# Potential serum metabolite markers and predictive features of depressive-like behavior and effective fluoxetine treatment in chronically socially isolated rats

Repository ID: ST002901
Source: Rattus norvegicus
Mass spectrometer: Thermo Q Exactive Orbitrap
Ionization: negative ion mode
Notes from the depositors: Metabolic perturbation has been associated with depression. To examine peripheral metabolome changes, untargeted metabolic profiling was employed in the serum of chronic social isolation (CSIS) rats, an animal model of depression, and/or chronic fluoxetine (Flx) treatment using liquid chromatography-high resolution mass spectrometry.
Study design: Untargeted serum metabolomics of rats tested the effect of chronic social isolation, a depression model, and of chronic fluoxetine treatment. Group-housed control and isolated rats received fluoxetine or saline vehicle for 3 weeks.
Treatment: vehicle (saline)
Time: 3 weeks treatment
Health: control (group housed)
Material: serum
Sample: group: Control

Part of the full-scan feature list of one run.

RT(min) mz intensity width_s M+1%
26.48 160.8359 1.1e4 23 -
26.59 101.0254 1.4e5 13 -
26.59 66.0097 7.6e4 162 -
26.65 132.8691 2.3e5 56 -
26.65 148.9810 2.2e4 192 -
26.65 77.0155 9.0e3 16 -
26.65 214.9710 9.0e3 175 -
26.70 91.0293 2.0e5 49 -
26.70 83.0255 7.7e4 16 -
26.70 89.0339 4.6e4 23 -
26.76 101.0254 1.3e5 89 -
26.76 85.0299 8.6e3 63 -
26.81 164.8370 5.5e5 149 -
26.81 73.9707 7.1e4 153 -
26.81 146.9842 6.3e4 342 -
26.81 137.0256 5.0e4 36 -
26.81 89.0153 3.6e4 17 -
26.81 171.9479 1.7e4 216 -
26.81 142.0520 1.4e4 149 -
26.87 126.9372 2.7e5 36 -
26.87 159.8796 2.1e5 126 -
26.87 158.8477 1.1e5 146 -
26.87 163.8738 2.4e4 122 -
26.87 162.8330 1.3e4 102 -
26.98 166.8340 5.7e4 139 -
26.98 165.8375 1.6e4 126 -
27.03 89.0342 3.7e4 36 -
27.09 162.8343 8.2e3 33 -
27.14 61.9883 5.6e5 13 -
27.20 75.0090 2.3e5 37 -
27.20 89.0478 5.3e4 33 -
27.25 91.0293 1.7e5 46 -
27.31 141.8691 3.1e5 69 -
27.31 129.0570 2.5e5 53 -
27.31 75.0090 2.4e5 10 -
27.31 83.0255 9.0e4 43 -
27.31 89.0031 4.8e4 26 -
27.31 138.0320 2.7e4 56 -
27.36 163.9092 2.4e4 252 -
27.36 89.0346 2.2e4 50 -
27.36 362.8750 1.2e4 37 -
27.36 89.0501 8.0e3 37 -
27.42 137.0256 4.4e4 20 -
27.47 61.9882 5.6e5 46 -
27.47 128.9343 1.6e5 33 -
27.47 116.9085 1.3e5 79 -
27.47 89.0019 3.9e4 17 -
27.53 132.8691 2.0e5 43 -
27.53 161.8767 1.4e5 126 -
27.53 137.9063 1.3e4 70 -
27.53 162.8473 1.3e4 100 -
27.59 168.8879 1.9e4 70 -
27.59 188.8954 8.1e3 89 -
27.64 141.8691 3.2e5 60 3
27.64 89.0222 1.8e5 90 -
27.64 89.0027 4.9e4 60 -
27.64 186.8984 1.9e4 113 -
27.64 157.8843 1.6e4 116 -
27.70 145.8633 3.5e4 109 -
27.70 188.8622 3.0e4 119 -
27.70 144.9605 2.8e4 90 -
27.70 124.8924 2.2e4 110 -
27.70 139.8740 2.1e4 116 -
27.70 183.8987 1.1e4 106 -
27.75 214.8806 1.7e5 103 -
27.75 191.8558 1.1e5 116 -
27.75 185.8664 6.5e4 129 -
27.75 216.8770 5.4e4 70 -
27.75 89.0344 3.2e4 57 -
27.75 207.8372 1.7e4 90 -
27.75 315.8331 1.4e4 96 -
27.75 165.9068 1.3e4 153 -
27.81 86.0002 2.5e5 70 -
27.81 75.0090 2.2e5 40 -
27.81 122.8955 6.8e4 103 -
27.81 137.0256 3.8e4 53 -
27.81 241.8992 1.6e4 60 -
27.81 89.0080 1.1e4 53 -
27.81 317.8300 1.1e4 79 -
27.86 255.8223 4.6e5 97 -
27.86 66.0097 8.8e4 40 -
27.86 258.8187 3.4e4 100 -
27.86 218.8768 9.5e3 104 -
27.92 89.0474 4.5e4 33 -
27.92 212.8851 1.4e4 60 -
27.92 223.8398 9.0e3 113 -
27.97 253.8268 3.1e4 70 -
27.97 127.8715 3.1e4 60 -
27.97 89.0149 2.9e4 36 -
27.97 224.8274 2.2e4 70 -
27.97 205.8402 2.0e4 86 -
28.08 61.9882 5.3e5 20 -
28.08 257.8193 4.7e5 97 -
28.08 256.8220 2.9e4 100 -
28.08 260.8158 1.2e4 47 -
28.14 126.9373 2.1e5 30 -
28.14 103.0411 2.0e5 13 -
28.14 89.0016 2.9e4 47 -
28.14 222.8302 2.1e4 77 -
28.14 215.8865 1.2e4 87 -
28.14 186.8649 1.2e4 116 -
28.14 323.7353 1.1e4 64 -
28.25 86.0002 2.4e5 30 -
28.25 259.8160 1.6e5 97 -
28.25 101.0254 1.0e5 27 -
28.25 219.8457 7.2e4 100 -
28.25 196.8119 1.7e4 84 -
28.25 200.8061 1.0e4 97 -
28.31 221.8428 5.0e4 100 -
28.31 125.8744 4.3e4 120 -
28.31 193.8161 4.2e4 87 -
28.31 127.8715 2.9e4 57 -
28.31 261.8129 2.1e4 97 -
28.31 89.0168 1.9e4 73 -
28.42 201.8027 8.6e4 90 -
28.42 213.8898 2.0e4 94 -
28.42 164.8403 1.1e4 37 -
28.47 75.0090 1.8e5 40 -
28.53 137.0256 3.1e4 40 -
28.58 89.0473 3.8e4 47 -
28.58 89.0350 1.8e4 17 -
28.70 129.0570 1.8e5 14 -
28.81 86.0001 2.6e5 17 -
28.81 119.9482 1.7e5 110 -
28.81 66.0097 1.0e5 40 -
28.81 178.8813 9.2e4 114 -
28.81 101.0254 8.8e4 24 -
28.81 180.8797 4.3e4 100 -
28.81 243.8993 3.1e4 110 -
28.81 230.9971 1.9e4 149 -
28.81 245.8946 1.2e4 117 -
28.87 199.8056 4.3e5 87 -
28.87 129.0570 1.6e5 13 -
28.92 126.9373 1.8e5 17 -
28.92 89.0031 3.2e4 88 -
28.92 89.0160 2.0e4 34 -
28.92 216.8810 1.1e4 78 -
28.98 118.9054 1.4e5 13 -
28.98 116.9084 1.3e5 20 -
29.03 141.8691 9.1e4 41 -
29.03 134.8959 5.3e4 34 -
29.03 138.0320 4.1e4 47 8
29.09 86.0002 2.6e5 37 -
29.09 103.0411 1.5e5 20 -
29.09 83.0255 1.0e5 30 -
29.09 120.9025 4.8e4 160 -
29.15 159.8461 8.4e3 155 -
29.20 89.0162 2.0e4 30 -
29.26 137.0257 2.7e4 38 -
29.32 89.0342 1.7e4 34 -
29.37 87.0094 4.1e5 31 -
29.54 75.0090 1.3e5 48 -
29.54 71.0139 5.8e4 14 -
29.60 126.9373 2.0e5 27 -
29.60 83.0255 1.0e5 38 -
29.60 115.9220 6.3e4 58 -
29.60 145.0518 4.0e4 181 -
29.60 138.0319 3.5e4 14 -
29.60 90.0104 1.1e4 17 -
29.77 132.8691 8.6e4 27 -
29.83 134.8959 1.1e5 24 -
29.83 89.0344 1.9e4 38 -
30.00 89.0475 2.2e4 34 -
30.11 87.0094 3.6e5 17 -
30.11 121.9454 8.4e4 141 -
30.11 61.9894 1.5e4 14 -
30.17 90.0283 3.9e5 14 -
30.23 86.0002 2.7e5 21 -
30.23 115.9220 9.2e4 42 -
30.23 66.0097 8.9e4 63 -
30.23 103.0411 8.7e4 35 -
30.23 132.8691 8.6e4 28 -
30.23 89.0474 2.1e4 91 -
30.35 144.9245 4.4e4 100 -
30.46 152.8847 1.2e4 215 -
30.58 94.9258 1.2e5 145 -
30.64 92.9287 1.7e5 81 -
30.64 115.9221 9.6e4 25 -
30.70 89.0481 1.8e4 35 -
30.76 90.0284 3.7e5 18 -
30.76 138.0320 3.5e4 70 -
30.82 87.0094 3.4e5 18 -
30.82 86.0002 2.7e5 53 -
30.82 134.8959 1.5e5 91 -
30.82 75.0090 1.1e5 81 -
30.82 83.0255 9.9e4 77 -
30.82 132.8691 9.8e4 56 -
30.82 129.0570 9.2e4 18 -
30.82 120.9025 5.1e4 97 -
30.82 71.0139 3.4e4 56 -
30.82 125.9301 2.4e4 174 15
30.82 137.0257 2.1e4 87 -
30.87 144.9245 5.3e4 53 -
30.93 66.0097 8.8e4 46 3
31.11 115.9221 1.1e5 32 -
31.17 129.0570 8.5e4 60 -
31.40 91.0043 3.2e5 39 -
31.40 137.0257 2.0e4 25 -
31.52 71.0139 3.0e4 46 -
31.58 94.9258 9.4e4 42 -
31.58 120.9025 5.7e4 60 -
31.75 137.0257 1.9e4 46 -
31.75 89.0026 1.9e4 49 -
31.99 87.0094 3.4e5 67 -
31.99 86.0001 3.1e5 53 -
31.99 83.0255 1.1e5 46 -
31.99 66.0097 1.1e5 42 -
31.99 75.0089 1.0e5 32 -
31.99 89.0279 7.1e4 46 -
31.99 144.9246 5.5e4 35 -
32.04 138.0320 3.7e4 123 -
32.04 89.0348 1.1e4 35 -
32.11 90.0284 3.5e5 18 -
32.11 132.8691 1.4e5 42 -
32.22 75.0090 9.4e4 21 4
32.22 89.0338 1.5e4 18 -
32.28 91.0043 3.1e5 46 -
32.28 89.0476 2.2e4 28 -
32.34 89.0020 1.5e4 32 -
32.40 90.0284 3.3e5 14 -
32.40 87.0094 3.1e5 42 -
32.52 115.9221 1.1e5 28 -
32.58 90.0284 3.0e5 32 -
32.58 75.0089 9.3e4 21 -
32.58 89.0159 1.1e4 53 -
32.63 134.8962 9.5e4 14 -
32.63 144.9246 5.7e4 28 -
32.81 83.0255 9.1e4 39 -
